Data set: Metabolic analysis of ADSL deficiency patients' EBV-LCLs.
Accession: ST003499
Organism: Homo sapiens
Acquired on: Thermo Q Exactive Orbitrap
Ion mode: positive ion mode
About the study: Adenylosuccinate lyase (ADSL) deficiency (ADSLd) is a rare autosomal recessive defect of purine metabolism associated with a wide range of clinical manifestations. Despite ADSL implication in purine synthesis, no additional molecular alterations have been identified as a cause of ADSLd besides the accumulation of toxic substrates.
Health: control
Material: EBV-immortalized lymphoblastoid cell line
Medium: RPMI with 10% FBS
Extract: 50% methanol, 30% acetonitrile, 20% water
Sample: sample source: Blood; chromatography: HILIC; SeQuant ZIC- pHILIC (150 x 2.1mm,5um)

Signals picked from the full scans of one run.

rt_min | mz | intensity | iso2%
10.95 | 309.204 | 8.6e4 | -
10.95 | 160.181 | 8.1e4 | -
10.95 | 290.161 | 8.1e4 | -
10.98 | 111.117 | 5.8e5 | -
10.98 | 276.196 | 1.9e5 | -
10.98 | 188.092 | 1.8e5 | -
10.98 | 476.306 | 1.6e5 | -
10.98 | 131.082 | 1.5e5 | -
10.98 | 149.100 | 1.3e5 | -
10.98 | 149.117 | 1.3e5 | -
10.98 | 254.045 | 1.3e5 | -
10.98 | 219.097 | 1.2e5 | -
10.98 | 103.087 | 1.2e5 | -
10.98 | 112.076 | 1.0e5 | -
10.98 | 204.123 | 1.0e5 | -
10.98 | 250.988 | 8.9e4 | -
10.98 | 115.075 | 8.6e4 | -
11.00 | 198.085 | 4.4e5 | -
11.00 | 333.028 | 3.9e5 | -
11.00 | 355.010 | 2.4e5 | -
11.00 | 172.097 | 1.9e5 | -
11.00 | 113.071 | 1.4e5 | -
11.00 | 231.134 | 1.2e5 | -
11.02 | 157.061 | 3.0e5 | -
11.02 | 74.024 | 2.3e5 | -
11.02 | 394.353 | 1.8e5 | -
11.02 | 185.092 | 1.5e5 | -
11.04 | 98.984 | 7.2e5 | -
11.04 | 473.139 | 6.7e5 | -
11.04 | 162.076 | 4.9e5 | -
11.04 | 116.034 | 4.8e5 | -
11.04 | 399.074 | 2.9e5 | -
11.04 | 104.069 | 1.2e5 | -
11.06 | 377.150 | 7.6e5 | -
11.06 | 361.075 | 7.4e5 | -
11.06 | 339.093 | 3.8e5 | -
11.06 | 340.028 | 3.5e5 | -
11.06 | 383.056 | 2.4e5 | -
11.08 | 184.106 | 7.6e5 | -
11.08 | 606.249 | 3.7e5 | -
11.08 | 361.090 | 2.8e5 | -
11.08 | 513.139 | 1.4e5 | -
11.08 | 144.066 | 1.3e5 | -
11.10 | 638.192 | 4.4e5 | -
11.10 | 560.216 | 3.7e5 | -
11.10 | 86.095 | 3.4e5 | -
11.10 | 242.127 | 3.3e5 | -
11.12 | 166.026 | 7.5e5 | -
11.12 | 245.113 | 7.4e5 | -
11.12 | 140.011 | 7.3e5 | -
11.12 | 80.973 | 1.7e5 | -
11.12 | 91.980 | 1.1e5 | -
11.14 | 129.102 | 8.7e5 | -
11.14 | 263.049 | 7.5e5 | -
11.14 | 86.096 | 4.7e5 | -
11.14 | 428.179 | 3.5e5 | -
11.14 | 119.118 | 3.5e5 | -
11.14 | 171.110 | 1.6e5 | -
11.14 | 71.072 | 1.5e5 | -
11.16 | 572.187 | 8.1e5 | -
11.16 | 297.588 | 6.7e5 | -
11.16 | 308.579 | 4.2e5 | -
11.16 | 411.103 | 3.4e5 | -
11.16 | 386.088 | 3.2e5 | -
11.16 | 281.057 | 1.6e5 | -
11.18 | 403.132 | 5.7e5 | -
11.18 | 344.228 | 4.3e5 | -
11.18 | 183.870 | 2.9e5 | -
11.18 | 183.468 | 2.7e5 | -
11.18 | 332.562 | 1.7e5 | -
11.21 | 222.029 | 8.9e5 | -
11.21 | 184.038 | 6.8e5 | -
11.21 | 195.123 | 4.9e5 | -
11.21 | 86.096 | 4.0e5 | -
11.21 | 433.117 | 3.1e5 | -
11.21 | 247.082 | 3.0e5 | -
11.21 | 336.577 | 2.4e5 | -
11.21 | 184.681 | 2.3e5 | -
11.21 | 399.133 | 1.4e5 | -
11.23 | 495.120 | 6.4e5 | -
11.23 | 311.599 | 3.8e5 | -
11.23 | 102.074 | 3.6e5 | -
11.23 | 102.091 | 2.5e5 | -
11.25 | 656.252 | 7.5e5 | -
11.27 | 212.085 | 3.9e5 | -
11.27 | 268.030 | 3.3e5 | -
11.27 | 313.176 | 2.6e5 | -
11.27 | 202.180 | 2.4e5 | -
11.27 | 89.071 | 2.0e5 | -
11.27 | 461.138 | 2.0e5 | -
11.27 | 424.363 | 2.0e5 | -
11.27 | 199.144 | 1.9e5 | -
11.27 | 394.353 | 1.8e5 | -
11.27 | 245.150 | 1.6e5 | -
11.29 | 315.158 | 6.5e5 | -
11.29 | 360.150 | 3.8e5 | -
11.29 | 151.097 | 3.4e5 | -
11.29 | 213.094 | 2.6e5 | -
11.29 | 251.055 | 2.5e5 | -
11.29 | 427.154 | 2.3e5 | -
11.29 | 548.171 | 2.3e5 | -
11.29 | 300.202 | 2.2e5 | -
11.29 | 158.081 | 2.1e5 | -
11.29 | 192.032 | 2.1e5 | -
11.29 | 127.087 | 1.9e5 | -
11.29 | 431.154 | 1.5e5 | -
11.29 | 423.183 | 1.5e5 | -
11.29 | 186.053 | 1.5e5 | -
11.29 | 382.201 | 1.3e5 | -
11.29 | 333.169 | 1.2e5 | -
11.31 | 204.087 | 6.1e5 | -
11.31 | 156.077 | 6.1e5 | -
11.31 | 576.193 | 5.3e5 | -
11.31 | 334.002 | 2.4e5 | -
11.31 | 145.134 | 1.8e5 | -
11.31 | 252.049 | 1.8e5 | -
11.31 | 106.086 | 1.5e5 | -
11.31 | 232.041 | 1.5e5 | -
11.31 | 205.109 | 1.4e5 | -
11.31 | 139.050 | 1.2e5 | -
11.31 | 161.092 | 1.2e5 | -
11.31 | 150.128 | 1.2e5 | -
11.31 | 183.102 | 1.1e5 | -
11.33 | 321.140 | 8.1e5 | -
11.33 | 365.105 | 6.7e5 | -
11.33 | 343.123 | 1.8e5 | -
11.33 | 215.094 | 1.8e5 | -
11.33 | 170.129 | 1.5e5 | -
11.33 | 383.217 | 1.2e5 | -
11.35 | 88.076 | 9.2e5 | -
11.35 | 97.991 | 5.9e5 | -
11.35 | 105.074 | 4.6e5 | -
11.35 | 212.106 | 3.0e5 | -
11.35 | 190.127 | 2.4e5 | -
11.35 | 339.621 | 2.4e5 | -
11.35 | 111.067 | 1.9e5 | -
11.35 | 212.109 | 1.5e5 | -
11.35 | 212.078 | 1.1e5 | -
11.35 | 158.118 | 9.1e4 | -
11.35 | 324.045 | 9.0e4 | -
11.35 | 117.091 | 8.2e4 | -
11.37 | 212.104 | 2.4e5 | -
11.37 | 191.128 | 1.1e5 | -
11.37 | 186.124 | 1.0e5 | -
11.37 | 215.023 | 1.0e5 | -
11.37 | 195.113 | 9.6e4 | -
11.37 | 172.133 | 8.7e4 | -
11.39 | 231.098 | 7.6e5 | -
11.39 | 272.150 | 1.3e5 | -
11.39 | 348.029 | 1.0e5 | -
11.39 | 212.011 | 9.7e4 | -
11.39 | 364.342 | 9.3e4 | -
11.39 | 188.128 | 8.5e4 | -
11.41 | 212.062 | 1.8e5 | -
11.41 | 125.107 | 1.6e5 | -
11.41 | 173.021 | 1.4e5 | -
11.41 | 231.134 | 1.0e5 | -
11.41 | 268.893 | 9.7e4 | -
11.41 | 175.108 | 9.6e4 | -
11.41 | 373.994 | 9.2e4 | -
11.41 | 89.107 | 8.9e4 | -
11.41 | 268.154 | 8.0e4 | -
11.44 | 166.117 | 2.7e5 | -
11.44 | 202.922 | 2.0e5 | -
11.44 | 117.066 | 1.5e5 | -
11.44 | 205.082 | 9.5e4 | -
11.44 | 354.285 | 8.9e4 | -
11.44 | 158.173 | 8.8e4 | -
11.44 | 520.332 | 8.8e4 | -
11.44 | 274.910 | 8.4e4 | -
11.46 | 276.119 | 9.2e5 | -
11.46 | 122.081 | 5.6e5 | -
11.46 | 120.102 | 5.3e5 | -
11.46 | 164.067 | 4.4e5 | -
11.46 | 168.946 | 2.9e5 | -
11.46 | 100.112 | 2.6e5 | -
11.46 | 130.159 | 2.0e5 | -
11.46 | 110.071 | 1.6e5 | -
11.46 | 138.066 | 1.6e5 | -
11.46 | 309.204 | 1.5e5 | -
11.46 | 139.050 | 1.5e5 | -
11.46 | 162.984 | 1.4e5 | -
11.46 | 174.113 | 1.3e5 | -
11.46 | 144.928 | 1.2e5 | -
11.46 | 158.097 | 1.1e5 | -
11.46 | 124.059 | 1.0e5 | -
11.46 | 162.929 | 9.7e4 | -
11.46 | 309.138 | 9.2e4 | -
11.46 | 256.059 | 9.2e4 | -
11.48 | 105.042 | 3.8e5 | -
11.48 | 95.060 | 3.5e5 | -
11.48 | 158.154 | 2.1e5 | -
11.48 | 438.379 | 2.1e5 | -
11.48 | 249.135 | 1.7e5 | -
11.48 | 146.092 | 1.6e5 | -
11.48 | 184.980 | 1.5e5 | -
11.48 | 408.368 | 1.4e5 | -
11.48 | 162.113 | 1.2e5 | -
11.48 | 335.158 | 1.2e5 | -
11.48 | 255.064 | 1.0e5 | -
11.48 | 224.972 | 9.1e4 | -
11.48 | 204.123 | 8.9e4 | -
11.48 | 295.166 | 8.8e4 | -
11.48 | 140.021 | 8.2e4 | -
11.50 | 190.098 | 1.8e5 | -
11.50 | 72.081 | 9.4e4 | -
11.52 | 167.101 | 2.7e5 | -
11.52 | 560.079 | 1.4e5 | -
11.52 | 241.031 | 9.4e4 | -
11.52 | 212.112 | 8.6e4 | -
11.52 | 245.061 | 8.0e4 | -
11.54 | 157.170 | 8.8e5 | -
11.54 | 160.097 | 3.6e5 | -
11.54 | 112.051 | 3.3e5 | -
11.54 | 325.043 | 1.8e5 | -
11.54 | 198.124 | 1.4e5 | -
11.54 | 126.074 | 1.2e5 | -
11.54 | 208.108 | 1.1e5 | -
11.54 | 215.103 | 1.1e5 | -
11.54 | 350.326 | 1.1e5 | -
11.54 | 239.089 | 9.5e4 | -
11.54 | 228.269 | 9.4e4 | -
11.54 | 125.084 | 8.9e4 | -
11.54 | 131.118 | 8.5e4 | -
11.56 | 405.200 | 3.8e5 | -
11.56 | 157.097 | 2.5e5 | -
11.56 | 248.170 | 1.5e5 | -
11.56 | 151.033 | 1.3e5 | -
11.56 | 127.098 | 1.2e5 | -
11.56 | 234.089 | 1.1e5 | -
11.56 | 246.134 | 1.0e5 | -
11.58 | 236.073 | 8.4e5 | -
11.58 | 275.104 | 7.1e5 | -
11.58 | 431.073 | 3.1e5 | -
11.58 | 468.389 | 1.1e5 | -
11.58 | 173.081 | 8.3e4 | -
11.58 | 348.990 | 8.2e4 | -
11.61 | 160.181 | 1.5e5 | -
11.61 | 235.154 | 1.2e5 | -
11.61 | 212.179 | 1.0e5 | -
11.61 | 290.161 | 8.0e4 | -
11.63 | 203.053 | 5.9e5 | -
11.63 | 298.097 | 2.6e5 | -
11.63 | 250.093 | 2.0e5 | -
11.63 | 262.104 | 1.9e5 | -
11.63 | 302.064 | 1.5e5 | -
11.63 | 140.068 | 1.5e5 | -
11.63 | 284.053 | 1.5e5 | -
11.63 | 234.065 | 1.4e5 | -
11.63 | 213.123 | 1.2e5 | -
11.63 | 126.137 | 1.2e5 | -
11.63 | 425.044 | 1.0e5 | -
11.63 | 293.084 | 9.4e4 | -
11.63 | 269.111 | 8.9e4 | -
11.63 | 246.079 | 8.2e4 | -
11.63 | 190.993 | 8.0e4 | -
11.65 | 193.095 | 6.6e5 | -
11.65 | 244.079 | 4.7e5 | -
11.65 | 212.087 | 3.6e5 | -
11.65 | 167.107 | 1.1e5 | -
11.65 | 212.078 | 9.3e4 | -
11.65 | 172.110 | 7.9e4 | -
11.67 | 168.066 | 2.2e5 | -
11.67 | 169.058 | 2.0e5 | -
11.67 | 212.064 | 1.6e5 | -
11.67 | 236.149 | 1.2e5 | -
11.67 | 217.070 | 1.2e5 | -
11.67 | 301.071 | 1.2e5 | -
11.67 | 203.103 | 1.1e5 | -
11.67 | 249.145 | 8.3e4 | -
11.67 | 92.071 | 7.9e4 | -
11.69 | 138.055 | 8.8e5 | -
11.69 | 422.036 | 8.0e5 | -
11.69 | 405.010 | 3.5e5 | -
11.69 | 144.066 | 3.2e5 | -
11.69 | 126.055 | 3.0e5 | -
11.69 | 184.084 | 1.3e5 | -
11.69 | 206.102 | 9.7e4 | -
11.69 | 209.069 | 9.6e4 | -
11.69 | 235.076 | 8.2e4 | -
11.71 | 132.077 | 5.6e5 | -
11.71 | 652.053 | 5.4e5 | -
11.71 | 674.035 | 2.7e5 | -
11.71 | 234.025 | 2.0e5 | -
11.71 | 452.395 | 1.2e5 | -
11.71 | 98.060 | 9.9e4 | -
11.71 | 96.044 | 9.1e4 | -
11.73 | 183.110 | 3.6e5 | -
11.73 | 240.170 | 1.1e5 | -
11.73 | 237.996 | 9.7e4 | -
11.73 | 109.076 | 8.6e4 | -
11.73 | 280.165 | 8.3e4 | -
11.75 | 103.087 | 1.1e5 | -
11.78 | 161.129 | 2.8e5 | -
11.78 | 182.118 | 1.0e5 | -
11.78 | 406.203 | 8.6e4 | -
11.80 | 180.045 | 5.2e5 | -
11.80 | 234.918 | 2.6e5 | -
11.80 | 615.155 | 2.6e5 | -
11.80 | 114.066 | 2.1e5 | -
11.80 | 137.984 | 1.7e5 | -
11.80 | 226.068 | 1.4e5 | -
11.80 | 228.084 | 1.2e5 | -
11.80 | 268.893 | 1.2e5 | -
11.80 | 179.128 | 7.9e4 | -
11.82 | 324.059 | 3.8e5 | -
11.82 | 168.946 | 2.8e5 | -
11.82 | 202.922 | 2.2e5 | -
11.82 | 292.103 | 1.4e5 | -
11.82 | 203.956 | 1.1e5 | -
11.82 | 74.060 | 1.0e5 | -
11.82 | 526.431 | 9.8e4 | -
11.82 | 274.910 | 8.6e4 | -
11.82 | 198.185 | 8.0e4 | -
11.84 | 146.165 | 6.2e5 | -
11.84 | 207.972 | 2.0e5 | -
11.84 | 87.092 | 1.5e5 | -
11.84 | 215.125 | 1.3e5 | -
11.84 | 274.092 | 1.3e5 | -
11.84 | 212.064 | 1.3e5 | -
11.84 | 177.055 | 1.3e5 | -
11.84 | 157.029 | 1.2e5 | -
11.84 | 155.082 | 9.8e4 | -
11.84 | 237.170 | 9.2e4 | -
11.84 | 225.123 | 8.1e4 | -
11.86 | 123.040 | 3.5e5 | -
11.86 | 185.990 | 2.6e5 | -
11.86 | 147.113 | 1.1e5 | -
11.86 | 178.107 | 8.8e4 | -
11.86 | 360.047 | 8.2e4 | -
11.86 | 496.421 | 7.9e4 | -
11.88 | 261.121 | 4.2e5 | -
11.88 | 164.930 | 3.3e5 | -
11.88 | 194.118 | 2.9e5 | -
11.88 | 371.036 | 1.9e5 | -
11.88 | 256.175 | 1.1e5 | -
11.88 | 270.181 | 9.9e4 | -
11.88 | 130.123 | 9.7e4 | -
11.88 | 113.071 | 8.8e4 | -
11.88 | 117.074 | 8.5e4 | -
11.90 | 348.070 | 7.4e5 | -
11.90 | 137.046 | 5.8e5 | -
11.90 | 262.907 | 3.2e5 | -
11.90 | 559.158 | 2.7e5 | -
11.90 | 191.111 | 2.3e5 | -
11.90 | 283.967 | 2.0e5 | -
11.90 | 244.118 | 1.2e5 | -
11.90 | 258.110 | 1.1e5 | -
11.90 | 220.004 | 1.1e5 | -
11.90 | 271.166 | 1.1e5 | -
11.90 | 118.061 | 1.1e5 | -
11.90 | 310.087 | 1.1e5 | -
11.90 | 815.514 | 8.7e4 | -
11.90 | 208.128 | 8.4e4 | -
11.90 | 131.053 | 7.9e4 | -
11.92 | 164.008 | 5.9e5 | -
11.92 | 218.125 | 3.4e5 | -
11.92 | 205.035 | 2.1e5 | -
11.92 | 120.066 | 1.8e5 | -
11.92 | 198.112 | 1.4e5 | -
11.92 | 133.061 | 1.3e5 | -
11.92 | 283.045 | 1.3e5 | -
11.92 | 247.129 | 9.1e4 | -
11.92 | 220.118 | 8.7e4 | -
11.94 | 293.098 | 2.0e5 | -
11.94 | 250.988 | 1.3e5 | -
11.94 | 815.421 | 1.2e5 | -
11.94 | 206.140 | 8.4e4 | -
11.97 | 335.074 | 2.7e5 | -
11.97 | 110.060 | 1.3e5 | -
11.97 | 267.159 | 8.0e4 | -
11.99 | 176.962 | 3.6e5 | -
11.99 | 459.903 | 9.1e4 | -
11.99 | 217.988 | 9.1e4 | -
11.99 | 481.884 | 8.7e4 | -
12.01 | 223.133 | 8.2e4 | -
12.03 | 414.884 | 1.6e5 | -
12.03 | 300.984 | 1.1e5 | -
12.07 | 196.961 | 2.3e5 | -
12.07 | 815.236 | 8.8e4 | -
12.09 | 336.894 | 5.7e5 | -
12.09 | 433.887 | 3.4e5 | -
12.09 | 353.921 | 2.7e5 | -
12.11 | 430.862 | 2.7e5 | -
12.11 | 409.941 | 1.4e5 | -
12.13 | 256.928 | 3.4e5 | -
12.13 | 116.011 | 2.5e5 | -
12.13 | 507.918 | 1.5e5 | -
12.13 | 311.965 | 1.4e5 | -
12.13 | 392.915 | 1.3e5 | -
12.13 | 213.988 | 1.1e5 | -
12.13 | 120.966 | 9.4e4 | -
12.13 | 223.075 | 9.3e4 | -
12.13 | 605.895 | 8.9e4 | -
12.15 | 373.911 | 3.1e5 | -
12.15 | 414.897 | 1.7e5 | -
12.17 | 450.019 | 1.9e5 | -
12.17 | 243.027 | 1.4e5 | -
12.17 | 357.934 | 1.2e5 | -
12.17 | 184.048 | 1.0e5 | -
